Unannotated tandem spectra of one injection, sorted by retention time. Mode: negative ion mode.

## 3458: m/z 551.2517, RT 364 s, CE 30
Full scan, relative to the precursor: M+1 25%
vs (> 60 %):
551.2557
s (25–60 %):
225.0065
m (5–25 %):
289.3164

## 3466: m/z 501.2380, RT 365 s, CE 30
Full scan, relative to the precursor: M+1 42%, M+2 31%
vs (> 60 %):
463.2705
s (25–60 %):
465.2719

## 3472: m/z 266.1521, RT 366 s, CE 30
vs (> 60 %):
104.0439

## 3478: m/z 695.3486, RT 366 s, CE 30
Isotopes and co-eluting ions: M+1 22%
vs (> 60 %):
397.1329
s (25–60 %):
251.2047

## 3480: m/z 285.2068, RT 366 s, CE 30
vs (> 60 %):
223.2065

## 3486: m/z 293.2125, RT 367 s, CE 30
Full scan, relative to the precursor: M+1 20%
vs (> 60 %):
221.1551

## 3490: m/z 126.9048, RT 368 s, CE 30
vs (> 60 %):
126.9040

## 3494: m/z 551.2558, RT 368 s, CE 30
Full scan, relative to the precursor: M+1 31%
vs (> 60 %):
551.2556
s (25–60 %):
145.0297 225.0079

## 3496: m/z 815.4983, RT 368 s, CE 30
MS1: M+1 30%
vs (> 60 %):
815.5001

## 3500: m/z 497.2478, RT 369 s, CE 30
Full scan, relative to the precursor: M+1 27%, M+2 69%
vs (> 60 %):
269.2131 461.2544
s (25–60 %):
225.2245 245.0432
m (5–25 %):
161.0241 251.1801 314.0413 352.8380 416.9908

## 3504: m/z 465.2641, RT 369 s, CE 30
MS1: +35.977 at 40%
vs (> 60 %):
297.2437
s (25–60 %):
161.0228
m (5–25 %):
332.6413

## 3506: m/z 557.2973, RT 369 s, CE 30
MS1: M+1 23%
vs (> 60 %):
275.2014

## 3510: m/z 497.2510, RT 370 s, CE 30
vs (> 60 %):
269.2113 461.2533
s (25–60 %):
197.1904 225.2203
m (5–25 %):
316.3065

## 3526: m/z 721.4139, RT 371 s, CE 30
vs (> 60 %):
397.1356
s (25–60 %):
277.2175 415.1464
m (5–25 %):
161.0453 179.0558 235.0825
w (≤ 5 %):
101.0240 113.0240 119.0345 125.0241 131.0346 143.0347 217.0712 221.0666 253.0929 263.0773 277.0934 287.0777 305.0885 323.0985 675.3605

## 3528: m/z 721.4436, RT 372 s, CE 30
vs (> 60 %):
277.2173 397.1356
s (25–60 %):
415.1463
m (5–25 %):
125.0240 179.0561 235.0821
w (≤ 5 %):
101.0239 113.0239 119.0347 143.0346 161.0451 221.0666 253.0923 263.0770 277.0932 287.0774 305.0878 323.0981 379.1246 675.3610

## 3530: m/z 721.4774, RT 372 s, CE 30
vs (> 60 %):
397.1357
s (25–60 %):
277.2173 415.1461
m (5–25 %):
179.0559 235.0822
w (≤ 5 %):
101.0239 113.0241 119.0344 125.0242 143.0343 161.0450 221.0668 253.0928 263.0771 277.0928 287.0777 305.0877 323.0984 379.1246 675.3600

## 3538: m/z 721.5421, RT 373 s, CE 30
vs (> 60 %):
277.2173 397.1356
s (25–60 %):
415.1461
m (5–25 %):
101.0239 119.0345 125.0240 179.0559 235.0821
w (≤ 5 %):
113.0240 131.0344 143.0346 161.0452 217.0721 221.0661 253.0934 263.0773 277.0930 287.0772 305.0877 323.0985 379.1251 675.3615

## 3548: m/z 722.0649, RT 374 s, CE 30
vs (> 60 %):
397.1357 398.1389
s (25–60 %):
277.2175 278.2207 415.1462 416.1498
m (5–25 %):
101.0239 119.0348 125.0238 143.0348 161.0449 179.0559 235.0823 236.0853
w (≤ 5 %):
113.0238 253.0923 287.0774 288.0798 305.0876 306.0911 323.0997 676.3635

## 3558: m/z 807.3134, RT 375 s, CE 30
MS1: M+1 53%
vs (> 60 %):
130.9440
s (25–60 %):
100.9329

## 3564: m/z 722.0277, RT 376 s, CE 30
vs (> 60 %):
397.1355 398.1391
s (25–60 %):
277.2175 278.2209 415.1464 416.1493
m (5–25 %):
101.0239 119.0344 125.0237 161.0451 179.0560 235.0826 236.0864
w (≤ 5 %):
113.0240 143.0343 253.0936 287.0768 288.0806 305.0880 306.0915 323.0985 676.3647

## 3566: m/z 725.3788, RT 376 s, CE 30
vs (> 60 %):
399.1411 400.1422 401.1429
s (25–60 %):
277.2152 278.2195 279.2230 280.2282 397.1307 398.1402 418.1552 419.1532
m (5–25 %):
417.1525

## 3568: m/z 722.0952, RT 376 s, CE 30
vs (> 60 %):
397.1357 398.1392
s (25–60 %):
277.2172 278.2209 415.1460 416.1497
m (5–25 %):
101.0243 119.0346 125.0240 143.0349 161.0452 179.0557 235.0825 236.0857
w (≤ 5 %):
113.0239 253.0928 263.0774 287.0772 305.0885 306.0914 323.0990 676.3643

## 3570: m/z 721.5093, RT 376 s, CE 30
vs (> 60 %):
397.1359
s (25–60 %):
277.2175 415.1464
m (5–25 %):
179.0561 235.0823
w (≤ 5 %):
101.0239 113.0241 119.0345 125.0240 131.0347 143.0346 161.0452 217.0717 221.0671 253.0930 263.0772 277.0924 287.0777 305.0881 323.0987 379.1247 675.3611

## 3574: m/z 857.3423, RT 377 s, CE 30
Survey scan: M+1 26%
vs (> 60 %):
112.9850 180.9724
s (25–60 %):
675.3567
m (5–25 %):
397.1343 654.7073

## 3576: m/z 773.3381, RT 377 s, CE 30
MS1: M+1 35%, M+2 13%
vs (> 60 %):
773.3422

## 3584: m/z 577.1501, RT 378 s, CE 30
vs (> 60 %):
225.0075
m (5–25 %):
125.0238 148.9911 152.9860 164.9861 206.9964 243.0178 277.2174 299.0442
w (≤ 5 %):
122.9754 134.9752 182.9967

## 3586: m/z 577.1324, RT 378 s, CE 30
vs (> 60 %):
225.0074
m (5–25 %):
125.0240 148.9909 152.9860 164.9859 182.9964 206.9966 243.0180 277.2175 299.0442
w (≤ 5 %):
122.9752 134.9756

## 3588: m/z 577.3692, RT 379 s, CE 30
vs (> 60 %):
225.0075
m (5–25 %):
122.9754 125.0239 148.9911 152.9859 164.9861 206.9970 243.0181 277.2174 299.0446
w (≤ 5 %):
134.9751 182.9967

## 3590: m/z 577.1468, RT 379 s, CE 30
vs (> 60 %):
225.0075
s (25–60 %):
164.9860
m (5–25 %):
125.0237 148.9910 152.9861 182.9968 206.9967 243.0179 277.2174 299.0443 577.1518
w (≤ 5 %):
122.9754 134.9755

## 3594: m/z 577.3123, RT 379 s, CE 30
vs (> 60 %):
225.0075
s (25–60 %):
164.9860
m (5–25 %):
125.0241 148.9910 152.9860 182.9968 206.9967 243.0181 277.2175 299.0444
w (≤ 5 %):
122.9754 134.9754

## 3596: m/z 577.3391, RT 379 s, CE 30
vs (> 60 %):
225.0074
s (25–60 %):
164.9859
m (5–25 %):
125.0240 148.9908 152.9859 182.9968 206.9966 243.0177 277.2173 299.0443 577.3385
w (≤ 5 %):
101.0239 122.9751 134.9756

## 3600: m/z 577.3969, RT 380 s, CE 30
vs (> 60 %):
225.0075
s (25–60 %):
164.9860
m (5–25 %):
125.0241 148.9908 152.9861 182.9966 206.9966 243.0178 277.2176 299.0442
w (≤ 5 %):
122.9753 134.9753 577.3966

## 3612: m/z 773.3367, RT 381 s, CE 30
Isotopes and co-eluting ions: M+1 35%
vs (> 60 %):
577.2692

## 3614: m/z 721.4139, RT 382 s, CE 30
vs (> 60 %):
277.2173 397.1357
s (25–60 %):
415.1462
m (5–25 %):
161.0454 179.0560 235.0823
w (≤ 5 %):
101.0239 113.0239 119.0346 125.0241 131.0345 143.0346 217.0715 221.0662 253.0928 263.0770 277.0925 287.0776 305.0880 323.0992 675.3618

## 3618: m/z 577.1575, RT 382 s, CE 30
vs (> 60 %):
225.0074
s (25–60 %):
164.9860
m (5–25 %):
125.0240 148.9909 152.9857 182.9967 206.9969 243.0182 277.2173 299.0442
w (≤ 5 %):
122.9753 134.9751

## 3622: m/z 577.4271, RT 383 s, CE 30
vs (> 60 %):
225.0075
s (25–60 %):
164.9861
m (5–25 %):
125.0239 148.9911 152.9860 182.9966 206.9969 243.0180 277.2172 299.0443
w (≤ 5 %):
101.0241 122.9754 134.9754 577.4271

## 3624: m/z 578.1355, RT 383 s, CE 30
vs (> 60 %):
225.0073
s (25–60 %):
164.9862 226.0106
m (5–25 %):
122.9753 125.0237 148.9911 152.9858 165.9888 182.9967 206.9969 243.0180 277.2177 278.2205 299.0445 300.0476 578.1409

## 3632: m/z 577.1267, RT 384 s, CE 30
vs (> 60 %):
225.0074
s (25–60 %):
164.9860
m (5–25 %):
125.0240 148.9912 152.9858 182.9967 206.9965 243.0180 277.2172 299.0443
w (≤ 5 %):
101.0239 122.9752 134.9754

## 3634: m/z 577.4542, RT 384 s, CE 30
vs (> 60 %):
225.0075
s (25–60 %):
164.9860
m (5–25 %):
122.9757 125.0241 148.9908 152.9861 182.9971 206.9969 243.0182 277.2174 299.0445
w (≤ 5 %):
134.9755

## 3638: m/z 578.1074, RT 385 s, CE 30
vs (> 60 %):
225.0075
s (25–60 %):
164.9861 226.0106
m (5–25 %):
125.0242 148.9911 152.9858 182.9967 206.9967 243.0185 277.2176 278.2209 299.0449 300.0478
w (≤ 5 %):
165.9890

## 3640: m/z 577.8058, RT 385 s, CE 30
vs (> 60 %):
225.0074
s (25–60 %):
164.9860 226.0106
m (5–25 %):
125.0238 148.9912 152.9862 206.9970 243.0177 277.2166 278.2204 299.0443 300.0471
w (≤ 5 %):
165.9891

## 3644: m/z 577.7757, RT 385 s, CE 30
vs (> 60 %):
225.0076
s (25–60 %):
164.9861
m (5–25 %):
125.0238 148.9912 152.9857 182.9969 206.9968 226.0112 243.0177 277.2180 278.2208 299.0449 300.0472
w (≤ 5 %):
122.9755 165.9888

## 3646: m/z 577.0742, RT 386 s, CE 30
vs (> 60 %):
225.0074
s (25–60 %):
164.9860
m (5–25 %):
125.0240 148.9909 152.9859 206.9967 243.0178 277.2177 299.0443
w (≤ 5 %):
122.9751 134.9753 182.9964

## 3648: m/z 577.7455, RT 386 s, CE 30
vs (> 60 %):
225.0073
s (25–60 %):
164.9860
m (5–25 %):
122.9750 125.0238 134.9753 148.9913 152.9857 182.9968 206.9968 226.0104 243.0190 277.2181 278.2226 299.0441 300.0482
w (≤ 5 %):
101.0241 165.9888 167.0015 188.9863 208.0009 225.1043 317.0541

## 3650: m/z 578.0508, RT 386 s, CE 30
vs (> 60 %):
225.0075
s (25–60 %):
164.9862 226.0105
m (5–25 %):
122.9753 125.0240 148.9910 152.9862 165.9883 206.9969 243.0187 277.2169 278.2207 299.0444 300.0479

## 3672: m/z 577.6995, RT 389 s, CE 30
vs (> 60 %):
225.0077
s (25–60 %):
164.9863
m (5–25 %):
125.0240 148.9911 152.9857 206.9969 226.0110 277.2176 299.0448 300.0494
w (≤ 5 %):
101.0236 122.9753 134.9750 136.9904 165.9887 182.9963 188.9847 207.9989 243.0188 278.2207

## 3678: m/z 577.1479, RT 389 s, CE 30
vs (> 60 %):
225.0075
s (25–60 %):
164.9861 299.0444
m (5–25 %):
125.0241 148.9910 152.9859 206.9966 277.2173
w (≤ 5 %):
122.9754 134.9754 243.0182

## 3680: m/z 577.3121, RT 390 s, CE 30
vs (> 60 %):
225.0075
s (25–60 %):
164.9861
m (5–25 %):
125.0240 134.9755 148.9909 152.9860 206.9967 277.2177 299.0444
w (≤ 5 %):
122.9756 243.0178

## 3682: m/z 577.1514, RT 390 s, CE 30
vs (> 60 %):
225.0074
s (25–60 %):
164.9859 299.0443
m (5–25 %):
125.0240 148.9910 152.9858 206.9968 277.2177
w (≤ 5 %):
122.9756 134.9754 243.0183

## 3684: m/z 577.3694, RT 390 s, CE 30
vs (> 60 %):
225.0075
s (25–60 %):
164.9860 299.0445
m (5–25 %):
125.0243 148.9909 152.9860 206.9968 277.2177
w (≤ 5 %):
122.9753 134.9754 243.0186

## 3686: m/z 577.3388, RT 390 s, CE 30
vs (> 60 %):
225.0074
s (25–60 %):
164.9860 299.0446
m (5–25 %):
125.0240 148.9910 152.9860 206.9969 277.2174
w (≤ 5 %):
122.9753 134.9757 577.3391

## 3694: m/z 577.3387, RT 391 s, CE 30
vs (> 60 %):
225.0074
s (25–60 %):
164.9861 299.0446
m (5–25 %):
125.0241 134.9754 148.9913 152.9861 206.9970 277.2171
w (≤ 5 %):
122.9754

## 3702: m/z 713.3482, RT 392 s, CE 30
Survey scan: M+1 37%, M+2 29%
vs (> 60 %):
577.2698
s (25–60 %):
397.1349 593.2697 713.3547
m (5–25 %):
415.1499

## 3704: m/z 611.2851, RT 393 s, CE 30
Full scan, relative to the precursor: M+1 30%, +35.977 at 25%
vs (> 60 %):
165.6084

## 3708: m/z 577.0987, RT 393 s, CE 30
vs (> 60 %):
225.0075
s (25–60 %):
164.9859 299.0446
m (5–25 %):
125.0242 134.9755 148.9909 152.9859 206.9969 277.2174
w (≤ 5 %):
122.9755

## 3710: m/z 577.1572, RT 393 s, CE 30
vs (> 60 %):
225.0074
s (25–60 %):
164.9860 299.0444
m (5–25 %):
125.0240 148.9909 152.9860 206.9965 277.2171 577.1641
w (≤ 5 %):
122.9757 134.9755

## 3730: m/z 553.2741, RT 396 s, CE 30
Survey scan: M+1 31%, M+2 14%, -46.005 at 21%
vs (> 60 %):
553.2696
m (5–25 %):
225.0075 278.2207
w (≤ 5 %):
125.0236 136.9935 152.9841 164.9856 253.2174 277.2178 299.0427

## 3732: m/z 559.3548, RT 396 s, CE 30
vs (> 60 %):
277.2177
m (5–25 %):
253.0931
w (≤ 5 %):
161.0454

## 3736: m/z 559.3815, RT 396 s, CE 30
vs (> 60 %):
277.2177
m (5–25 %):
253.0931
w (≤ 5 %):
161.0452

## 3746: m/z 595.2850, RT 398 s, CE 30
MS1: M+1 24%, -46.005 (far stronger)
vs (> 60 %):
595.2806
s (25–60 %):
152.9958 241.0123 277.2170 278.2212 279.2240
m (5–25 %):
153.9987 155.0016 242.0147 243.0167 315.0486 316.0514 317.0550 414.2098 415.2174
w (≤ 5 %):
519.7429

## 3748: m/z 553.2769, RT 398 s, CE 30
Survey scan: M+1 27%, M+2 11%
vs (> 60 %):
553.2701
m (5–25 %):
225.0077 253.2175 277.2171 278.2220
w (≤ 5 %):
152.9859 164.9871 178.9980 206.9983 299.0471

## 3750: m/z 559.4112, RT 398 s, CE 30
vs (> 60 %):
277.2176
m (5–25 %):
253.0931
w (≤ 5 %):
161.0451

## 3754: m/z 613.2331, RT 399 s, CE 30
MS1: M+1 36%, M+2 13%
vs (> 60 %):
100.9326 116.9286 387.1654 435.1826
s (25–60 %):
180.9602 225.9581 298.9860 307.0121
m (5–25 %):
268.9728 277.2143 416.1616

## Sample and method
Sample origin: Ipomoea batatas
Instrument: Shimadzu LCMS-9030
Sample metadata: extract: 80% methanol; method: reversed-phase C18, negative mode, Shimadzu LCMS-9030 qTOF; material: leaves; strain: Atacama; number: 3; sample source: leaves Biological Replication
Data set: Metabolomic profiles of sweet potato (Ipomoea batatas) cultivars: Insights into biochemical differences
